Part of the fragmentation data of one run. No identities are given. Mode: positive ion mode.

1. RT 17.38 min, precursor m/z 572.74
245.05 (11)
287.36 (9)
349.69 (8)
352.58 (12)
354.20 (17)
401.12 (12)
413.14 (13)
452.32 (15)
456.16 (22)
466.38 (11)
481.12 (11)
486.29 (8)
493.35 (9)
505.53 (11)
514.00 (16)
520.29 (10)
526.87 (9)
537.42 (29)
545.14 (32)
546.37 (80)
555.06 (100)
563.32 (29)

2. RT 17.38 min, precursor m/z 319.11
118.85 (5)
184.97 (14)
187.07 (22)
203.04 (18)
205.03 (70)
220.96 (9)
254.98 (4)
258.15 (5)
265.08 (5)
273.08 (16)
283.17 (20)
301.10 (100)

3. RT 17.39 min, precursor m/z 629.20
398.83 (6)
426.14 (100)
465.38 (6)
477.12 (6)
538.70 (11)
539.39 (10)
552.53 (4)
555.74 (8)
573.51 (4)
580.90 (5)
583.37 (6)
584.72 (5)
585.39 (12)
593.37 (8)
596.74 (10)
597.45 (10)
601.43 (15)
610.94 (49)
612.61 (6)

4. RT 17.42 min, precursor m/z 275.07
94.89 (5)
147.02 (4)
165.07 (5)
171.05 (20)
173.01 (7)
181.02 (100)
187.26 (5)
188.00 (5)
190.96 (53)
199.19 (6)
213.12 (4)
215.16 (6)
217.08 (8)
219.14 (4)
239.16 (15)
257.14 (31)

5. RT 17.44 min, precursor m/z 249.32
80.89 (17)
93.59 (9)
94.97 (20)
106.90 (15)
108.86 (14)
120.28 (11)
121.04 (20)
123.01 (8)
133.09 (9)
135.07 (8)
136.97 (32)
139.01 (7)
147.14 (10)
148.88 (12)
151.07 (23)
161.11 (11)
164.92 (10)
175.13 (28)
193.10 (23)
221.17 (11)
231.17 (100)
248.97 (26)

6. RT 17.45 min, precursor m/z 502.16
234.26 (12)
276.31 (14)
289.09 (10)
341.12 (13)
352.48 (10)
374.17 (9)
438.88 (9)
456.14 (9)
458.67 (11)
460.32 (12)
465.32 (11)
466.25 (9)
473.03 (11)
474.81 (28)
475.46 (11)
484.21 (100)
485.21 (40)
486.15 (22)
486.96 (51)
488.23 (29)
493.57 (18)
502.33 (24)

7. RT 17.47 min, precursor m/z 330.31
230.06 (100)
248.09 (9)
312.10 (56)
313.04 (21)

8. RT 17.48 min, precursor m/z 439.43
179.05 (4)
192.96 (5)
221.02 (100)
305.02 (62)
318.97 (28)
421.06 (25)

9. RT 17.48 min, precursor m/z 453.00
173.06 (13)
191.62 (18)
193.22 (12)
208.17 (11)
221.15 (69)
280.25 (13)
291.41 (11)
292.25 (14)
306.38 (14)
307.31 (45)
319.18 (32)
366.21 (39)
373.25 (16)
410.08 (13)
420.32 (69)
421.49 (23)
425.49 (15)
426.43 (13)
434.20 (16)
435.32 (100)
436.97 (16)
453.19 (11)

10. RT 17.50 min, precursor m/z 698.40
648.28 (31)
662.51 (4)
666.26 (47)
680.24 (100)

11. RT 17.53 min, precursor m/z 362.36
116.93 (5)
118.97 (6)
128.83 (7)
130.90 (11)
131.95 (5)
132.97 (7)
139.04 (6)
140.86 (9)
141.91 (10)
145.07 (9)
156.96 (6)
159.04 (5)
167.01 (7)
171.04 (14)
173.00 (5)
207.05 (8)
213.11 (10)
248.16 (7)
249.17 (19)
262.26 (5)
278.18 (22)
330.17 (100)

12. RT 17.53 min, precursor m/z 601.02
195.03 (21)
271.14 (17)
288.22 (47)
388.16 (26)
400.64 (23)
424.09 (20)
461.44 (15)
493.23 (30)
501.18 (24)
508.37 (28)
509.42 (15)
539.10 (46)
546.03 (20)
555.00 (35)
556.09 (16)
566.21 (26)
569.13 (20)
573.28 (30)
582.28 (100)
583.29 (29)
592.20 (15)
593.31 (19)

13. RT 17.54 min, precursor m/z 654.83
278.06 (8)
281.45 (9)
301.35 (9)
339.15 (17)
418.18 (8)
489.06 (8)
492.89 (18)
520.41 (9)
539.45 (15)
554.30 (9)
556.01 (19)
574.02 (22)
597.13 (16)
609.36 (11)
611.11 (10)
618.22 (16)
622.12 (24)
623.49 (24)
626.32 (19)
636.02 (90)
637.17 (100)
638.74 (14)

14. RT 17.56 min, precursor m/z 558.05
242.35 (20)
319.00 (37)
323.84 (21)
337.19 (18)
346.84 (24)
389.03 (22)
394.17 (25)
397.32 (25)
404.52 (32)
458.85 (22)
499.39 (23)
501.50 (34)
502.26 (96)
503.29 (81)
512.23 (39)
513.88 (24)
522.02 (27)
529.31 (31)
530.05 (36)
531.19 (21)
539.43 (55)
540.19 (100)

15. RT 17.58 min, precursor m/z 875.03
388.32 (17)
509.37 (16)
538.00 (13)
547.86 (19)
611.09 (19)
662.37 (22)
689.88 (18)
695.20 (15)
703.10 (12)
712.93 (14)
748.91 (12)
784.12 (12)
790.83 (11)
806.98 (46)
815.61 (18)
816.25 (13)
820.17 (21)
838.11 (20)
839.44 (33)
842.55 (22)
856.34 (100)
857.35 (28)

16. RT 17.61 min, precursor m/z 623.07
451.09 (15)
478.91 (30)
497.03 (100)
577.14 (5)

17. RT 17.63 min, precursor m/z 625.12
451.07 (6)
452.11 (13)
453.09 (11)
478.97 (12)
479.97 (33)
481.01 (19)
497.04 (32)
498.04 (100)
499.04 (61)
578.13 (7)
579.06 (5)
605.95 (7)
607.19 (9)
608.99 (9)

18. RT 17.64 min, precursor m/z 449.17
298.88 (5)
369.22 (100)
386.42 (18)
440.01 (7)
449.29 (14)

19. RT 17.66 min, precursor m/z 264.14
82.87 (15)
94.84 (17)
99.83 (100)
108.89 (52)
122.90 (22)
134.96 (14)
148.92 (36)
164.94 (38)
182.08 (30)
191.03 (4)
205.04 (83)

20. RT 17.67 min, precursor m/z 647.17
502.24 (4)
503.18 (15)
504.13 (10)
546.29 (28)
547.12 (100)
548.05 (53)
600.16 (6)

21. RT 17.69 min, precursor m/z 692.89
426.98 (8)
482.96 (7)
550.94 (18)
551.91 (4)
610.88 (100)
611.99 (27)
613.09 (5)

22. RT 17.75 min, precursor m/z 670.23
481.21 (15)
499.11 (6)
529.39 (6)
541.10 (35)
542.08 (9)
609.00 (100)
610.15 (39)
651.40 (67)
652.38 (6)
653.47 (4)

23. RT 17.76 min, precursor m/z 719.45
563.00 (4)
581.17 (19)
599.26 (21)
683.29 (12)
692.17 (38)
693.03 (5)
700.27 (7)
701.22 (100)
702.01 (5)

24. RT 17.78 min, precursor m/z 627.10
453.08 (8)
454.06 (13)
455.16 (4)
481.06 (11)
481.97 (31)
482.91 (5)
498.32 (7)
499.24 (48)
500.10 (100)
501.01 (25)
580.09 (9)
607.96 (9)

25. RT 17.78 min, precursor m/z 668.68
363.32 (5)
421.11 (9)
438.99 (6)
481.29 (16)
541.10 (39)
609.12 (100)
622.00 (5)
623.28 (13)
650.28 (89)

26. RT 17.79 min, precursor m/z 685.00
513.00 (10)
525.05 (34)
540.88 (5)
558.46 (9)
559.08 (100)
585.97 (28)
639.11 (7)
648.26 (7)
666.26 (27)
667.31 (10)

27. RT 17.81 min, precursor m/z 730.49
302.05 (14)
355.28 (5)
382.13 (53)
383.16 (14)
501.62 (6)
563.33 (19)
575.14 (16)
581.23 (10)
599.28 (6)
631.35 (6)
645.11 (6)
661.14 (5)
669.61 (8)
670.51 (7)
671.24 (10)
694.36 (24)
697.21 (6)
698.36 (8)
703.47 (28)
711.20 (24)
712.24 (100)
712.93 (28)

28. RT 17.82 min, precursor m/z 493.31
250.93 (5)
259.14 (6)
333.22 (8)
341.10 (9)
359.14 (30)
360.27 (5)
393.12 (100)
394.27 (7)
413.21 (15)
449.20 (6)
475.16 (49)
476.12 (6)

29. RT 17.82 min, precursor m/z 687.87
461.85 (7)
490.60 (8)
515.01 (9)
525.00 (5)
527.09 (34)
528.12 (11)
542.97 (7)
547.19 (5)
560.29 (10)
560.99 (100)
562.06 (32)
587.96 (38)
589.24 (14)
609.59 (11)
610.54 (30)
629.16 (17)
640.91 (10)
666.94 (10)
669.34 (13)
670.02 (4)
670.65 (22)

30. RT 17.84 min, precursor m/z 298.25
99.90 (38)
162.96 (100)
180.07 (78)
215.97 (44)
233.52 (5)
234.15 (8)
262.18 (51)
280.02 (8)
281.87 (6)
289.22 (6)
290.05 (5)

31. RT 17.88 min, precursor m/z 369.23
110.95 (18)
118.88 (9)
121.00 (45)
130.94 (13)
132.77 (9)
135.00 (19)
138.91 (48)
145.02 (21)
148.91 (25)
152.92 (9)
158.97 (30)
160.03 (9)
166.86 (100)
167.81 (31)
168.94 (22)
173.03 (13)
177.06 (11)
180.92 (26)
183.00 (10)
187.00 (15)
195.05 (13)
201.02 (26)

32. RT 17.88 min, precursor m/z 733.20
464.50 (17)
506.93 (17)
510.42 (34)
597.33 (14)
607.55 (26)
611.30 (12)
618.83 (13)
633.28 (44)
636.09 (15)
639.48 (13)
672.97 (14)
674.08 (21)
687.21 (39)
689.54 (24)
690.53 (60)
700.09 (12)
701.35 (12)
714.17 (100)
714.77 (50)
715.46 (39)
722.07 (33)
723.79 (12)

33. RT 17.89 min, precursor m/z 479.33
327.13 (5)
341.23 (11)
359.20 (6)
379.14 (23)
461.15 (100)

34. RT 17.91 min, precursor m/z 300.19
99.81 (48)
163.01 (100)
180.06 (74)
218.18 (9)
262.20 (57)

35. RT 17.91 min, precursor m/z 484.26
256.15 (39)
434.22 (7)
452.22 (52)
466.20 (100)

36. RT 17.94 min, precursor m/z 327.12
147.09 (18)
151.14 (10)
157.11 (8)
159.00 (23)
160.67 (9)
174.95 (13)
183.14 (8)
187.14 (22)
201.24 (15)
213.12 (8)
221.06 (88)
224.95 (15)
228.91 (13)
235.16 (10)
250.86 (28)
255.30 (9)
265.30 (15)
267.10 (22)
271.14 (7)
281.16 (18)
291.21 (16)
309.23 (100)

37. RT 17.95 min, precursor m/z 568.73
317.26 (17)
341.17 (22)
380.19 (18)
390.77 (29)
466.20 (38)
476.31 (31)
488.84 (34)
489.55 (20)
496.09 (63)
500.79 (25)
508.44 (86)
509.45 (17)
519.17 (38)
522.27 (100)
523.34 (28)
532.48 (17)
537.49 (21)
539.22 (18)
541.11 (22)
550.30 (65)
551.46 (27)
559.28 (42)

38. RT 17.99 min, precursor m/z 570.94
261.19 (13)
312.26 (15)
457.38 (12)
489.20 (67)
490.15 (31)
497.25 (27)
499.76 (13)
507.48 (13)
516.36 (15)
524.42 (20)
529.31 (16)
538.06 (27)
539.02 (19)
540.03 (12)
543.24 (37)
544.95 (13)
551.92 (27)
552.63 (100)
553.53 (85)
555.00 (12)
561.14 (38)
561.81 (99)

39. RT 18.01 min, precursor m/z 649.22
239.16 (4)
488.97 (15)
504.14 (6)
505.23 (27)
506.29 (11)
522.13 (5)
527.49 (23)
528.41 (87)
529.35 (16)
530.50 (4)
548.03 (26)
549.03 (100)
550.08 (63)
550.98 (6)
568.33 (28)
569.35 (6)
601.10 (8)
602.24 (44)
603.23 (25)
604.25 (7)
630.42 (7)
631.29 (5)

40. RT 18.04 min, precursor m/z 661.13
543.36 (16)
554.11 (45)
555.24 (32)
556.34 (6)
573.65 (8)
574.27 (100)
601.22 (24)
602.40 (6)
603.30 (4)
627.95 (47)
629.12 (82)
632.59 (9)
633.29 (31)
642.01 (5)
643.09 (6)

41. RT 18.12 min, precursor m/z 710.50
674.32 (11)
683.22 (31)
691.59 (8)
692.26 (100)

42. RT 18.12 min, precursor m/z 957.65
368.23 (15)
619.09 (10)
698.52 (13)
731.30 (18)
749.06 (9)
773.23 (15)
797.41 (14)
835.26 (24)
836.52 (100)
837.52 (93)
856.91 (23)
857.52 (11)
875.60 (13)
876.30 (9)
878.48 (16)
889.63 (10)
899.26 (10)
900.70 (10)
913.51 (19)
919.48 (10)
920.90 (18)
939.21 (15)

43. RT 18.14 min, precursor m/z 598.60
262.20 (32)
299.19 (100)
301.16 (49)
313.73 (36)
327.17 (76)
349.73 (30)
371.08 (47)
378.14 (43)
421.00 (32)
428.34 (40)
461.32 (34)
469.33 (90)
493.16 (34)
529.16 (59)
534.17 (37)
537.74 (31)
538.42 (34)
539.22 (49)
563.15 (44)
564.59 (51)
579.85 (61)
581.26 (36)

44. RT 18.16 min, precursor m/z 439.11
221.09 (100)
318.35 (5)
319.09 (50)
326.29 (11)
327.26 (4)
354.33 (21)
355.35 (6)
402.32 (11)
420.29 (53)
421.31 (28)
439.21 (11)

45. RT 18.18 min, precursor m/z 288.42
82.78 (13)
94.80 (20)
99.90 (6)
108.96 (11)
168.03 (100)
169.01 (9)
205.34 (5)
206.03 (87)
250.18 (6)

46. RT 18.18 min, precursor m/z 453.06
127.72 (5)
183.48 (4)
221.09 (100)
221.83 (4)
226.96 (6)
246.51 (7)
265.28 (7)
276.98 (7)
280.40 (7)
318.99 (53)
339.53 (9)
348.54 (5)
353.35 (6)
381.10 (8)
409.64 (6)
420.24 (18)
421.44 (12)
425.41 (10)
433.79 (5)
434.99 (28)
444.53 (9)
453.22 (35)

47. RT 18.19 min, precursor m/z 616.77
352.69 (8)
466.67 (82)
467.45 (100)
468.18 (8)
490.88 (8)
498.66 (9)
500.49 (8)
518.32 (9)
521.44 (8)
527.47 (8)
537.15 (8)
543.15 (23)
548.81 (11)
557.70 (26)
558.48 (28)
566.27 (10)
572.70 (22)
581.36 (24)
584.93 (10)
598.04 (60)
599.17 (50)
599.91 (10)

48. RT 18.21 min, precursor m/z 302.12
99.83 (23)
100.90 (65)
107.90 (10)
122.06 (8)
141.48 (8)
150.10 (11)
162.98 (47)
164.00 (84)
165.07 (96)
169.86 (15)
176.01 (8)
180.21 (25)
181.14 (49)
182.16 (62)
207.81 (13)
210.21 (17)
219.28 (10)
230.96 (12)
238.18 (9)
242.38 (10)
264.22 (100)
284.07 (29)

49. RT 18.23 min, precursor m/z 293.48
106.83 (10)
108.95 (15)
110.91 (16)
120.88 (14)
123.04 (9)
134.91 (25)
138.80 (28)
149.06 (24)
151.14 (12)
152.85 (22)
162.93 (13)
166.94 (100)
168.95 (27)
177.10 (10)
180.90 (11)
190.98 (16)
195.03 (9)
208.96 (11)
219.40 (12)
223.07 (10)
237.13 (10)
247.25 (10)

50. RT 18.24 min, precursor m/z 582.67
271.15 (33)
285.06 (13)
346.27 (12)
365.50 (10)
368.92 (12)
401.40 (11)
420.48 (45)
483.07 (22)
515.00 (11)
522.18 (28)
525.35 (13)
538.08 (37)
545.34 (39)
546.03 (29)
547.41 (19)
550.21 (52)
551.23 (15)
555.45 (19)
561.73 (31)
563.67 (19)
564.34 (100)
565.25 (29)

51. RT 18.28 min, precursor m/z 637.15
325.05 (5)
465.04 (17)
493.00 (32)
511.00 (100)
591.05 (8)
619.15 (5)

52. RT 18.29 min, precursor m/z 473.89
143.94 (9)
218.05 (6)
220.97 (5)
221.99 (9)
236.22 (26)
311.24 (5)
313.07 (12)
314.42 (6)
315.24 (6)
339.39 (9)
340.06 (5)
415.09 (8)
435.54 (4)
446.86 (10)
455.19 (40)
456.26 (100)
456.96 (5)
459.24 (9)
460.23 (6)
465.16 (8)
474.16 (26)

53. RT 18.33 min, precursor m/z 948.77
329.99 (42)
395.07 (32)
396.13 (39)
397.49 (31)
553.30 (29)
571.25 (72)
748.32 (39)
750.17 (36)
809.48 (46)
812.06 (36)
828.16 (61)
843.45 (40)
871.87 (38)
889.52 (96)
891.53 (37)
892.72 (34)
912.52 (45)
913.33 (100)
916.20 (36)
919.64 (69)
929.80 (52)
930.65 (86)

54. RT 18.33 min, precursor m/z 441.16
142.72 (44)
220.99 (100)
221.97 (93)
223.10 (98)
294.02 (7)
319.00 (25)
319.99 (42)
321.06 (89)
328.23 (11)
341.14 (9)
355.81 (8)
359.76 (6)
361.17 (13)
386.38 (6)
387.04 (11)
405.31 (10)
409.12 (7)
414.09 (8)
422.21 (42)
423.01 (60)
427.18 (6)
441.32 (34)

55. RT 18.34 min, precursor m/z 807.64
547.34 (10)
549.26 (8)
581.39 (9)
599.00 (5)
607.03 (5)
667.06 (18)
668.04 (6)
685.49 (4)
690.30 (29)
691.46 (7)
726.89 (100)
727.99 (30)
748.55 (9)
749.44 (45)
750.45 (22)
775.27 (9)

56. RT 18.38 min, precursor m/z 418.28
165.96 (27)
180.05 (11)
201.97 (6)
223.99 (100)
225.03 (8)
245.89 (7)
348.10 (8)
374.06 (10)

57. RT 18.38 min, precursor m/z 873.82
459.26 (13)
478.60 (15)
581.09 (32)
583.25 (18)
591.04 (17)
640.27 (14)
645.20 (17)
677.29 (20)
711.20 (22)
712.67 (18)
716.59 (18)
734.94 (13)
736.83 (24)
824.17 (21)
827.41 (21)
830.75 (22)
836.63 (23)
837.79 (27)
838.44 (17)
841.19 (17)
855.25 (100)
856.50 (25)

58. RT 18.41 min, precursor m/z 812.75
257.23 (16)
305.33 (11)
310.59 (11)
319.17 (10)
378.41 (12)
411.18 (11)
577.59 (9)
586.61 (23)
587.24 (73)
602.85 (12)
651.17 (16)
673.52 (10)
676.09 (14)
692.36 (9)
693.75 (9)
730.09 (25)
735.27 (11)
744.92 (11)
758.95 (12)
766.10 (10)
794.56 (100)
795.51 (15)

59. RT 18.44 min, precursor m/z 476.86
340.95 (8)
342.20 (13)
348.96 (13)
365.42 (10)
366.23 (12)
375.16 (11)
389.67 (8)
390.77 (5)
391.83 (41)
392.55 (100)
405.14 (5)
417.14 (35)
418.37 (5)
431.36 (6)
432.22 (10)
433.06 (24)
434.16 (29)
457.77 (7)
458.64 (17)
459.38 (5)
467.62 (5)
476.92 (9)

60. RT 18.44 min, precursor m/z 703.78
221.05 (18)
343.42 (12)
355.36 (12)
357.55 (16)
386.96 (16)
451.47 (13)
568.31 (12)
606.60 (14)
617.34 (14)
635.65 (19)
643.92 (13)
660.31 (39)
661.19 (14)
667.22 (58)
668.08 (19)
668.86 (12)
671.07 (24)
671.95 (24)
676.10 (19)
685.31 (100)
686.52 (33)
694.17 (39)

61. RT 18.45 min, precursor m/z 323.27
106.85 (7)
108.98 (10)
126.83 (12)
144.92 (6)
149.02 (4)
159.08 (8)
160.82 (23)
162.85 (7)
187.06 (38)
199.12 (9)
213.02 (85)
269.14 (100)
305.16 (4)

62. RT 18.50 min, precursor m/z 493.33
333.11 (6)
341.10 (20)
359.18 (14)
393.19 (58)
394.14 (5)
475.15 (100)

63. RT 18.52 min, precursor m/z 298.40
99.88 (50)
163.02 (100)
180.00 (69)
216.08 (7)
262.06 (77)
279.98 (6)

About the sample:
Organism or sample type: Hyalidium penicilliforme
Acquired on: LTQ Advantage Max spectrometer
Method: LTQ Advantage Max
Study: Cyanobacteria, Hyalidium penicilliforme
Accession: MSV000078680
